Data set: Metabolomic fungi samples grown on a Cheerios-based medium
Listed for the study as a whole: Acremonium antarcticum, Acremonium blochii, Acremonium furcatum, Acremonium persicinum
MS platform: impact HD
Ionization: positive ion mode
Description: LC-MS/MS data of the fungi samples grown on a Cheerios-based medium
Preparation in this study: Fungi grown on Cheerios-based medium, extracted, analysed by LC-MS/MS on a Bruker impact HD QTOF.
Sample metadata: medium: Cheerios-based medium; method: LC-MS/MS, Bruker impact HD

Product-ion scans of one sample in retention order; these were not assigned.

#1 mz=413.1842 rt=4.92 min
381.1593 5
290.1047 16
279.1130 7
276.1365 14
272.0927 6
271.0861 5
261.1010 11
246.1226 5
245.1162 19
244.1118 100
209.0773 7
130.0638 13
123.0798 7
121.0637 14

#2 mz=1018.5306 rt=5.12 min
1018.5252 100
1016.5387 9
1000.5165 6
665.3427 6
485.2368 5
427.2265 5
253.1031 9
251.1229 5
237.1091 11
181.0854 4
169.0857 7
123.0442 5
99.0470 6
97.0656 6

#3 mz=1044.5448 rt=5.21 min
1044.5439 100
1042.5537 7
1028.5216 3
1027.5294 5
1026.5389 3
914.4857 3
884.4856 2
691.3612 3
646.3591 1
633.2035 2
515.2880 2
181.0827 2
137.0552 3
123.0804 2

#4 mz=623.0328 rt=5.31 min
623.0316 100
558.0181 28
541.0067 13
540.0061 77
477.9891 34
475.9908 15
455.9891 15
416.9622 5
415.9708 11
413.9761 10
393.9707 21
331.9560 10
181.0829 5
123.0783 6

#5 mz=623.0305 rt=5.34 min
623.0331 100
558.0161 25
540.0063 69
477.9890 23
475.9915 14
457.9811 7
455.9864 19
415.9715 13
413.9753 10
393.9722 16
331.9526 8
289.9398 8
209.0794 8
123.0429 7

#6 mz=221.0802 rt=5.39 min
221.0807 100
207.0589 7
206.0568 77
205.0469 8
188.0468 4
179.0603 3
178.0630 45
177.0547 22
150.0681 7
149.0581 6
131.0533 3
123.0799 3
120.0221 3
105.0702 4

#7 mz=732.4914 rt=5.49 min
635.5115 9
520.2632 11
519.2590 20
509.4145 18
508.4128 39
396.3288 30
395.3279 96
385.1851 7
322.1247 19
321.1234 100
268.2260 15
210.1473 15
156.1008 6
100.1117 48

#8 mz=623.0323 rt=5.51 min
623.0337 100
558.0174 29
541.0153 9
540.0059 91
478.9929 6
477.9905 31
475.9949 16
457.9846 7
455.9870 17
415.9688 10
413.9758 9
393.9726 17
351.9562 7
331.9525 10

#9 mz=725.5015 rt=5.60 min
508.4144 34
395.3291 100
308.1467 18
307.1446 55
251.1248 16
241.1920 16
209.0735 16
181.0808 18
156.1024 18
142.0850 19
137.0579 24
123.0790 17
123.0402 19
100.1120 50

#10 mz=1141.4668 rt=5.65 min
1141.4666 100
969.3722 1
883.3555 1
798.3102 1
797.3187 3
712.2844 1
711.2802 2
626.2535 1
625.2476 2
539.2159 2
453.1710 2
367.1346 3
155.0680 2
123.0427 2

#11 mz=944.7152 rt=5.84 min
944.7085 11
721.5671 15
720.5620 42
636.5160 25
635.5127 58
543.3414 10
509.4180 19
508.4121 85
476.3004 17
396.3289 27
395.3263 100
210.1480 21
123.0391 13
100.1113 26

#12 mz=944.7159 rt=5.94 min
944.7150 22
720.5685 28
636.5138 17
635.5102 66
633.4990 23
509.4146 20
508.4113 74
506.3956 28
396.3320 17
395.3278 100
394.3126 13
393.3117 29
210.1494 20
100.1116 20

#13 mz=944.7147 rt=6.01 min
944.7132 16
721.5657 10
720.5634 30
637.5151 6
636.5153 31
635.5101 63
569.3085 6
509.4114 22
508.4109 75
396.3292 21
395.3271 100
268.2243 5
210.1491 13
100.1110 22

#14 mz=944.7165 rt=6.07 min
944.7185 16
721.5624 12
720.5615 19
636.5159 20
635.5142 53
509.4127 22
508.4097 72
396.3329 18
395.3266 100
210.1479 12
195.0991 5
193.0829 5
123.0410 6
100.1118 21

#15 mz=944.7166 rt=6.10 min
944.7158 19
721.5679 16
720.5643 27
637.5164 7
636.5141 27
635.5109 66
509.4137 24
508.4099 79
396.3299 24
395.3269 100
268.2277 5
241.1905 4
210.1476 14
100.1115 14

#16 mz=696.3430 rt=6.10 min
659.2869 71
638.3076 33
637.3075 82
582.2445 37
581.2397 100
525.1782 30
421.2616 25
407.2399 30
395.3272 28
267.1164 23
255.1215 26
181.0826 37
123.0793 24
123.0407 55

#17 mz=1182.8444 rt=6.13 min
1182.8434 100
1071.7715 6
1070.7623 18
1069.7567 26
1053.7664 3
1052.7544 9
1051.7498 15
984.7021 4
967.6971 10
966.6970 14
636.5229 3
635.5131 3
396.3306 3
395.3269 5

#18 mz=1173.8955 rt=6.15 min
945.7181 14
944.7171 25
721.5667 33
720.5633 70
637.5165 8
636.5140 41
635.5104 100
509.4134 20
508.4105 64
396.3295 23
395.3268 88
310.2116 9
210.1483 16
100.1115 10

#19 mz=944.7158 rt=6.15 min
944.7164 18
721.5665 14
720.5629 30
637.5184 5
636.5142 26
635.5100 67
510.4149 4
509.4144 22
508.4102 79
396.3304 26
395.3267 100
268.2271 4
210.1485 16
100.1116 14

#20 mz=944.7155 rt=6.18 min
944.7162 16
721.5699 12
720.5635 28
637.5124 5
636.5163 24
635.5104 59
510.4189 5
509.4144 21
508.4115 68
396.3305 27
395.3269 100
241.1894 6
210.1480 18
100.1110 15

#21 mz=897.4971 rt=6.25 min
897.4969 100
622.3687 9
621.3625 15
523.3262 8
521.3074 16
516.3320 19
403.1961 16
397.1864 9
255.1200 8
223.0933 7
211.0926 8
197.0781 9
123.0786 10
123.0411 12

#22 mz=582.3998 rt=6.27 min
322.1280 59
304.1177 39
294.1332 29
277.1266 15
276.1227 79
260.1277 13
258.1126 15
248.1269 19
233.1362 15
232.1326 100
230.1174 77
204.1376 26
202.1223 13
169.0487 22

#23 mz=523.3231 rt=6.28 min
523.3243 100
521.3093 60
467.2679 6
465.2472 5
295.1192 3
279.1209 3
225.0749 4
223.0911 3
209.0788 3
123.0793 4
123.0407 5
109.0997 4
97.0649 3
95.0842 3

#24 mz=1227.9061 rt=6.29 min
945.7182 17
944.7167 30
721.5691 24
720.5602 63
637.5215 10
636.5137 39
635.5108 100
509.4140 19
508.4110 65
396.3294 20
395.3271 80
311.2154 7
310.2126 33
210.1481 12

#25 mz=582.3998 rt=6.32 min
521.3984 21
341.1591 23
329.1601 22
323.1469 21
277.1339 23
276.1218 84
274.1071 34
267.1212 31
230.1162 100
223.0929 20
209.0782 32
195.0965 23
123.0415 51
121.0621 20

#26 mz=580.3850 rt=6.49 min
580.3854 100
524.3239 10
506.3141 5
479.3201 8
478.3174 23
422.2571 5
405.2483 7
404.2439 24
376.2484 8
362.2335 15
348.1802 12
330.1703 12
302.1754 24
202.1229 5

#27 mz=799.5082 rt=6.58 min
799.5094 100
664.4115 6
663.4076 11
489.3015 10
488.2990 35
408.2434 12
407.2404 47
279.1574 4
237.1135 3
219.1231 4
195.0984 3
181.0827 4
151.0721 5
123.0418 5

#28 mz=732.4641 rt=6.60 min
732.4658 100
730.4498 9
677.4083 2
676.4023 5
602.3298 1

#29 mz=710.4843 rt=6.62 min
404.2071 27
394.1509 30
386.1972 46
376.1397 100
358.2027 22
358.1284 29
348.1441 70
331.1365 22
330.1333 98
314.1377 21
312.1230 28
302.1386 73
286.1443 42
284.1286 77

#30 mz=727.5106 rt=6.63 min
676.4010 87
675.3916 27
674.3889 100
506.2763 21
386.1955 44
376.1391 55
374.1255 26
348.1443 37
330.1343 39
302.1395 43
295.1535 21
284.1265 36
237.1090 21
123.0408 23

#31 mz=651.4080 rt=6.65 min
651.4087 100
649.3931 38
648.4357 1
596.3499 2
595.3456 5
594.3275 1
593.3286 3
521.2739 1
279.1552 3
237.1095 1
223.0969 4
205.0858 1
123.0786 1
123.0418 1

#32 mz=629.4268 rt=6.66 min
379.2109 24
351.2137 19
329.1536 16
323.1488 15
305.1376 31
278.1463 18
277.1438 100
249.1490 20
249.0758 24
221.0797 31
203.0703 58
193.0850 15
175.0756 20
161.0584 14

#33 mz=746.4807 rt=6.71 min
746.4812 100
744.4659 72
691.4188 2
690.4168 5
688.4047 4
685.4740 2
477.3182 1
295.1522 2
137.0562 2
123.0417 2

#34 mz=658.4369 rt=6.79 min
658.4299 100
598.4056 20
486.2838 15
329.1588 19
292.1546 22
289.1381 15
274.1447 14
255.1212 17
237.1111 14
209.0786 22
197.0766 15
181.0833 15
137.0583 15
123.0416 31

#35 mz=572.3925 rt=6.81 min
572.3923 100
512.3718 27
460.2661 25
400.2472 23
288.1219 9
266.1380 25
262.2539 11
248.1284 29
237.1097 11
220.1334 10
202.1224 15
197.0793 10
181.0838 9
123.0413 21

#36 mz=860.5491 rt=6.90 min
860.5491 100
858.5357 10
806.4922 1
805.4926 1
804.4875 3
425.2141 1
255.1203 1
237.1082 1
209.0761 1
197.0783 1
195.0991 1
181.0819 1
137.0553 1
123.0405 1

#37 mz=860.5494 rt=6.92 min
860.5497 100
858.5342 10
805.4890 1
804.4850 3

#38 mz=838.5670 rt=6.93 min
514.2806 31
504.2232 22
458.2166 49
449.1651 14
448.1602 43
440.2085 19
430.1505 21
420.1663 31
403.1591 23
402.1542 100
384.1435 49
374.1595 19
356.1480 31
338.1381 17

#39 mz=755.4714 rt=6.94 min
755.4707 100
753.4600 9
397.1799 7
347.0779 7
319.0820 11
311.1459 8
303.0868 7
267.1188 7
255.1199 7
237.1107 11
184.0734 25
181.0829 10
137.0574 10
123.0406 9

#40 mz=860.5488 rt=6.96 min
860.5489 100
858.5341 53
805.4901 1
804.4871 4
802.4735 2
527.3010 1
471.2362 1
181.0834 1

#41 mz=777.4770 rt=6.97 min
777.4772 100
775.5159 16
774.5134 23
723.4297 9
721.4119 5
715.4921 4
714.4966 3
387.2028 3
313.1601 4
311.1454 4
295.1161 4
277.1057 4
181.0815 3
123.0418 6

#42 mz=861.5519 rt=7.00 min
861.5540 100
859.5394 12
858.5341 17
804.4852 5
581.2387 6
563.2280 6
528.3022 7
527.3007 33
472.2393 5
471.2391 23
416.1818 7
415.1767 25
195.1010 5
123.0417 7

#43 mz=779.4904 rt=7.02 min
779.4912 100
777.4761 33
776.5211 1
724.4317 1
723.4298 4
722.4175 1
721.4141 2
407.2416 1
313.1658 1
295.1210 1
197.0773 1
184.0709 1
181.0843 1
123.0410 1

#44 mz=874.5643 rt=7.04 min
874.5641 100
872.5492 78
818.4974 3
816.4841 3
123.0413 2

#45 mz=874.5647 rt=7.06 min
874.5628 97
872.5500 100
816.4940 3
813.5596 3
812.5323 3
605.3999 4
390.1898 2
295.1542 3
253.1019 3
211.0953 3
209.0771 2
195.0974 3
137.0550 2
123.0408 4

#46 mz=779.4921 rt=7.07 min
779.4916 100
777.4777 40
776.5233 19
387.1968 9
385.1819 8
295.1166 11
277.1045 13
255.1175 13
209.0812 8
197.0783 9
195.0979 8
184.0737 20
181.0835 17
123.0423 19

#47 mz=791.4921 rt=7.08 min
791.4926 100
736.4329 2
735.4295 5
661.3571 1

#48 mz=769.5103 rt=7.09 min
463.2331 20
445.2221 49
435.1659 23
389.1582 64
379.1021 56
371.1503 34
361.0916 20
351.1075 56
334.1000 19
333.0972 100
315.0864 51
305.1031 19
287.0906 32
269.0797 19

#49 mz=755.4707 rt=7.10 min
755.4713 100
753.4531 6
699.4033 5
341.1557 7
295.1517 6
251.1251 5
223.0927 6
209.0782 5
197.0770 6
195.0978 8
184.0739 12
181.0830 7
137.0562 5
123.0410 10

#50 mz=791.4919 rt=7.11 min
791.4922 100
789.5245 1
788.5262 3
787.5146 1
737.4314 1
736.4341 2
735.4294 5
661.3517 1
255.1201 1
223.0957 1
197.0777 1
195.0992 1
137.0575 1
123.0404 1

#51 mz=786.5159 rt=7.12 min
786.5123 100
735.4272 10
727.5055 8
726.4919 14
519.2947 8
491.3027 6
445.2204 9
417.2264 12
346.1657 14
343.1543 8
318.1707 7
300.1582 6
269.0802 11
184.0726 16

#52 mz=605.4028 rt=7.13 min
605.4061 100
603.4423 63
602.4389 76
545.3842 14
493.2794 13
490.3148 24
255.1198 17
225.0753 25
209.0771 16
197.0761 12
181.0848 15
179.0674 11
137.0556 15
123.0403 22

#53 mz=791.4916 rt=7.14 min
791.4915 100
788.5352 1
737.4351 1
736.4319 2
735.4281 5
661.3581 1
255.1218 1

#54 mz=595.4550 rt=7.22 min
595.4559 100
323.1463 11
295.1505 15
276.1247 14
251.1249 9
237.1100 13
235.1297 9
209.0799 17
204.1376 17
195.0997 9
181.0813 11
179.0675 12
123.0415 25
122.0957 13

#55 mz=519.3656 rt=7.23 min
519.3663 26
517.4621 13
517.3760 100
516.4498 11
459.4145 10
347.1792 8
255.1222 11
223.0937 7
197.0779 9
161.0945 6
137.0568 7
123.0793 11
123.0412 24
122.0954 14

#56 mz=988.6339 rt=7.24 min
988.6337 100
986.6161 10
933.5831 1
932.5745 1
397.1810 1
195.1002 1
123.0413 1

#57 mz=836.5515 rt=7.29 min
836.5519 100
734.4775 7
689.4116 9
688.4085 15
660.4100 6
586.3412 9
459.2224 6
394.2009 6
255.1185 8
223.0904 7
209.0775 7
197.0781 10
195.0995 8
123.0408 12

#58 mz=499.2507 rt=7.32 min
295.1504 49
255.1216 59
253.1037 59
237.1101 63
223.0928 40
209.0779 58
195.0984 83
193.0832 50
183.0611 43
181.0829 92
179.0690 43
137.0572 67
123.0410 100
122.0947 52

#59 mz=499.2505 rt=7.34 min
295.1492 29
255.1177 46
253.1399 26
237.1096 69
209.0759 28
197.0778 54
195.0993 36
193.0806 29
183.0643 26
181.0833 95
179.0681 28
177.0879 25
137.0563 47
123.0416 100

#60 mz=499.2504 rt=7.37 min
499.2484 42
309.1690 44
295.1528 53
255.1211 52
253.1414 38
237.1090 64
223.0945 39
197.0787 62
195.0977 55
181.0820 79
179.0696 36
137.0576 57
123.0407 100
122.0946 43

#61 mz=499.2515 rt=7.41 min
499.2520 46
267.1180 48
255.1188 58
251.1255 48
237.1108 69
235.1312 43
223.0940 49
209.0779 46
197.0770 64
181.0832 100
179.1038 60
137.0574 58
123.0404 92
122.0963 58

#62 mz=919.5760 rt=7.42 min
919.5768 100
864.5195 1
863.5126 3
499.2469 1
459.2242 1
237.1085 1
211.0953 1
195.0968 1
137.0584 1
123.0420 1

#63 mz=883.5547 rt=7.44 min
883.5532 100
881.5385 3
471.2186 2
457.2045 2
395.1768 2
329.1550 2
265.1399 2
255.1194 2
251.1250 2
211.0986 2
209.0760 3
197.0730 2
193.0844 2
123.0404 4

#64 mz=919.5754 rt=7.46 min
919.5748 100
917.6232 1
916.6058 2
864.5168 2
863.5101 2
181.0840 1
123.0400 1

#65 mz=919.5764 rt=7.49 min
919.5755 100
917.6123 2
916.6207 2
915.6065 1
864.5163 1
863.5103 2
789.4343 1
471.2246 1
443.2230 1
266.1482 1
253.1101 1
181.0834 1
137.0619 1
123.0412 1

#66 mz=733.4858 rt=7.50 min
733.4861 100
731.5217 9
730.5227 11
674.4705 10
673.4651 15
387.1992 8
369.1878 6
297.0959 12
279.0871 14
255.1208 7
251.0908 6
209.0776 5
197.0771 5
123.0402 7

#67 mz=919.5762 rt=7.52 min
919.5759 100
917.6221 4
916.6151 5
915.6085 1
864.5140 1
863.5186 2
471.2358 1
369.1884 1
255.1208 2
251.1239 1
195.0996 2
181.0843 1
137.0566 1
123.0418 2

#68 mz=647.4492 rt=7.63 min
647.4494 100
535.3259 22
387.1954 11
343.1724 11
341.1536 14
329.1567 24
255.1216 20
223.0934 10
213.0755 20
209.0791 12
197.0776 12
181.0829 12
137.0565 19
123.0417 18

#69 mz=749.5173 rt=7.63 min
749.5176 100
747.5023 83
688.4930 5
687.4805 9
635.3784 4
575.3536 6
269.1037 6
255.1204 5
251.0911 24
233.0826 4
223.0963 4
205.0855 6
137.0565 4
123.0421 4

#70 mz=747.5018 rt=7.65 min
747.5019 100
745.5438 14
744.5403 26
688.4913 5
687.4818 13
684.5176 5
635.3751 6
329.1544 4
269.1016 24
255.1192 5
251.0914 21
233.0803 7
181.0852 5
123.0394 6

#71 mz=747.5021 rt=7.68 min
747.5032 100
745.5422 16
744.5388 26
688.4814 5
687.4811 14
575.3575 8
329.1552 5
270.1044 5
269.1020 31
251.0916 29
233.0811 5
223.0949 6
205.0854 6
123.0415 6

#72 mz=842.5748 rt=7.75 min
842.5734 100
783.5630 4
782.5539 11
730.4480 4
670.4218 5
364.1776 4
346.1632 15
318.1679 5
300.1579 6
295.1512 3
255.1228 4
197.0768 3
195.0976 5
123.0410 4

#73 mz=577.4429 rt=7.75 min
577.4436 100
575.4120 18
575.3002 2
535.3993 3
323.1447 2
309.1648 2
295.1879 10
293.1707 2
255.1211 3
253.1415 2
237.1453 2
181.0808 2
123.0406 4
122.0972 4

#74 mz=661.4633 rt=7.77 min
661.4640 100
659.5053 7
658.5017 12
602.4459 7
601.4443 17
550.3419 3
549.3395 9
489.3193 9
377.1934 4
226.0797 4
225.0752 29
207.0645 5
197.0785 4
123.0410 4

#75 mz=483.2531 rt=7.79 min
483.2586 37
481.2730 38
351.1770 41
295.1503 43
255.1182 33
237.1097 60
209.0792 61
195.0992 61
181.0816 44
179.0686 37
177.0877 32
137.0550 32
123.0406 100
122.0949 92

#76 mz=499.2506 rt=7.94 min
499.2476 35
295.1512 33
255.1229 40
251.1250 37
237.1082 73
223.0933 36
209.0789 52
195.0994 39
193.0842 34
183.0619 45
181.0834 100
179.0686 34
165.0517 47
123.0413 97

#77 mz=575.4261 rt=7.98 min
573.5046 43
573.3989 47
573.2865 48
572.5104 62
329.1566 100
313.1626 48
255.1214 58
237.1110 51
197.0775 75
195.1000 75
181.0831 85
137.0565 64
123.0399 78
122.0947 51

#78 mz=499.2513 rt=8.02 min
295.1500 47
255.1212 59
253.1037 36
237.1097 52
235.1286 37
223.0934 39
197.0778 36
181.0831 85
179.0683 48
177.0905 33
137.0554 39
123.0412 100
122.0960 65
121.0612 42

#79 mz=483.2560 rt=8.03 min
481.2417 34
351.1802 25
295.1520 28
267.1198 27
251.1251 27
237.1092 56
235.1313 27
223.0928 39
197.0789 28
181.0837 56
137.0581 34
123.0408 87
122.0956 100
121.0612 28

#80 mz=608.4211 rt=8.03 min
608.4185 100
606.4308 29
605.4223 75
351.1734 22
305.1391 21
295.1526 32
281.1359 22
237.1093 45
197.0786 25
195.0989 28
181.0827 41
137.0578 32
123.0413 44
122.0961 36

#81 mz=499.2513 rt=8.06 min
295.1540 35
293.1368 29
255.1196 51
251.1276 31
237.1094 51
209.0770 65
195.0992 44
193.0807 30
183.0647 28
181.0841 95
179.1055 35
137.0560 33
123.0418 100
122.0969 30

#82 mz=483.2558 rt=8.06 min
483.2556 40
481.2391 30
351.1791 38
295.1523 31
255.1212 47
237.1109 75
223.0941 51
209.0770 48
195.0998 40
181.0823 68
137.0573 48
123.0399 100
122.0958 61
121.0625 29

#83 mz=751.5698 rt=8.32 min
751.5703 100
469.3137 2
415.1870 2
395.2071 2
387.1970 3
351.1754 2
313.1610 2
255.1193 3
237.1097 2
223.0923 2
195.0993 2
181.0836 2
177.0885 2
123.0424 3

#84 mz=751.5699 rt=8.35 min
751.5708 100
381.1885 8
341.1585 6
325.1651 6
311.1512 8
293.1387 6
255.1188 11
237.1111 6
209.0768 11
197.0772 8
181.0819 12
137.0580 6
123.0394 10
122.0960 8

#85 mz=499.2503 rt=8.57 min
309.1695 43
295.1499 45
255.1207 75
253.1022 44
237.1086 48
223.0944 35
221.1134 33
209.0802 36
193.0851 36
181.0830 69
137.0565 31
123.0408 100
122.0960 45
121.0623 42

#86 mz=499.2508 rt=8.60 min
497.2708 34
325.1608 41
255.1241 42
237.1090 41
235.1302 43
209.0771 49
197.0795 50
195.0999 48
193.0829 38
183.0605 47
181.0826 99
179.0681 43
123.0412 100
122.0952 60

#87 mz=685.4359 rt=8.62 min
685.4357 100

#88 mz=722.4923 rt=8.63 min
686.4389 22
685.4349 100
664.4575 5
663.4533 11
608.3947 7
607.3911 17
552.3332 7
551.3284 21
496.2705 6
495.2651 19
439.2027 4

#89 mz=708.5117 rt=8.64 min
688.4768 36
687.4729 100
669.4608 21
664.4565 17
663.4547 49
608.3969 21
607.3917 77
552.3352 22
551.3259 72
496.2690 16
495.2631 55
439.2071 11
197.0792 10
123.0406 15

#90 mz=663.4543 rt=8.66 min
663.4615 51
608.3936 16
607.3921 45
552.3297 23
551.3307 62
497.2711 12
496.2707 44
495.2674 100
440.2065 13
439.2016 33
329.1557 18
181.0853 14
137.0559 14
123.0413 13

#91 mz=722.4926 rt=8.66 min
686.4381 27
685.4376 100
663.4556 6
608.3962 4
607.3896 13
552.3287 5
551.3271 11
496.2632 3
495.2668 13
439.2023 4
329.1582 3
255.1198 5
181.0827 3
123.0413 5
